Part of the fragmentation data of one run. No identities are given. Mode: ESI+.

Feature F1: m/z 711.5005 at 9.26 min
**++ (5-20%)** 221.140 393.210 565.355 625.382 695.458 707.789 709.473
**+++ (20-50%)** 87.050 89.064 99.085 115.080 144.082 157.126 177.115 233.178 349.186 391.233 421.243 493.297 579.370 653.409 667.423 708.126 708.458 708.793
**++++ (>50%)** 117.096 133.090 175.137

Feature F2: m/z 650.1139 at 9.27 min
**+++ (20-50%)** 89.064 115.079 133.091 157.126 186.128 233.181 313.199 331.213 382.228 411.249 440.269 448.298 451.249 469.288 498.310 506.338 509.292 527.335 567.338 625.378
**++++ (>50%)** 117.095 175.137 389.251 393.211 447.296 505.335 563.376 621.418

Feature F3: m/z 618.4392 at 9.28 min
**++ (5-20%)** 173.102 425.265 463.291 477.301 615.071 615.400
**+++ (20-50%)** 87.049 89.065 99.084 115.080 133.090 157.126 177.116 233.176 313.199 363.201 419.263 433.281 549.359 563.375 579.373 595.362 615.734
**++++ (>50%)** 117.096 175.136 389.253 447.296 505.336

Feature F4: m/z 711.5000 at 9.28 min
**++ (5-20%)** 389.250 579.377 683.426
**+++ (20-50%)** 87.049 99.086 115.080 144.080 157.127 166.093 177.116 233.179 419.262 463.292 477.302 535.342 623.400 637.410 653.435 697.434 707.795 708.470 708.796 709.470
**++++ (>50%)** 89.065 117.095 133.090 175.137 708.130

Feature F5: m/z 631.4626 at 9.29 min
**++ (5-20%)** 476.300 506.333
**+++ (20-50%)** 89.064 99.085 115.080 133.090 157.126 177.117 233.176 313.198 331.211 390.254 407.227 418.258 465.267 523.312 581.353 621.417 622.416
**++++ (>50%)** 117.095 175.137 349.185 389.252 447.292 505.331 563.374 629.410 629.743

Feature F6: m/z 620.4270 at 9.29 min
**+++ (20-50%)** 87.048 89.064 115.080 133.091 157.128 177.117 186.128 233.177 305.158 313.200 331.209 363.201 375.235 396.243 421.243 425.268 454.284 479.285 483.310 537.328 549.354 563.376 595.369
**++++ (>50%)** 117.095 175.137 389.253 447.294 505.333

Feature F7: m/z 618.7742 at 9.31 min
**+++ (20-50%)** 87.050 89.065 99.086 115.080 133.090 157.109 157.126 233.179 305.159 331.214 363.203 371.239 390.257 396.244 421.242 448.298 479.282 506.342 537.328 595.371 615.415
**++++ (>50%)** 117.095 175.138 313.201 389.252 447.293 505.334 563.378

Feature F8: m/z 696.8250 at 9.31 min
**+++ (20-50%)** 87.050 89.065 99.085 115.080 233.178 389.250 393.213 405.249 410.259 447.288 463.286 477.307 521.329 579.377 593.390 609.383 637.413 639.396 653.413 667.424 681.444 693.449 693.786
**++++ (>50%)** 117.095 133.090 157.126 175.137 177.117

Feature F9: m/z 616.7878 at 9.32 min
**+++ (20-50%)** 89.065 99.085 133.090 157.127 177.115 186.128 233.178 305.160 313.201 331.213 363.202 371.244 396.245 421.243 425.264 454.286 479.287 537.327 563.377 564.383 595.369
**++++ (>50%)** 117.095 175.137 389.252 447.295 505.338 614.735 615.071

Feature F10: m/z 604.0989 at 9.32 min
**+++ (20-50%)** 87.048 89.065 99.084 115.080 133.089 157.127 177.117 233.177 319.173 331.212 371.241 375.234 377.218 403.248 432.266 433.278 435.260 448.295 490.312 493.302 551.341 564.386
**++++ (>50%)** 117.096 175.136 389.252 447.294 505.335 563.376

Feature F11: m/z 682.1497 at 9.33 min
**+++ (20-50%)** 87.049 99.085 115.079 157.127 177.116 233.178 349.186 389.248 405.249 419.263 447.287 449.274 463.288 468.304 477.301 505.330 579.370 609.386 637.411 639.392 667.422 678.781 679.117 679.454
**++++ (>50%)** 89.065 117.095 133.090 175.137

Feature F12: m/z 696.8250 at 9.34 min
**++ (5-20%)** 188.108 375.234 393.211 437.241 463.290 607.401 651.435 693.786
**+++ (20-50%)** 87.049 89.065 99.085 115.079 144.082 157.127 177.118 233.177 389.251 447.290 505.332 549.360 563.379 565.354 595.368 621.417 693.453
**++++ (>50%)** 117.095 133.090 175.137

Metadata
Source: Mus musculus
Acquired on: impact
Time: day 28 post-infection
Latitude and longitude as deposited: 32.84 N, 117.26 W
Treatment: Trypanosoma cruzi infection (CL+Luc)
Health: Chagas disease (infected)
Infection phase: post
Method: LC-MS C18 positive ESI, maXis Impact
Material: feces
Extract: 50% methanol
Tags: Chagas, fecal, Trypanosoma cruzi
MassIVE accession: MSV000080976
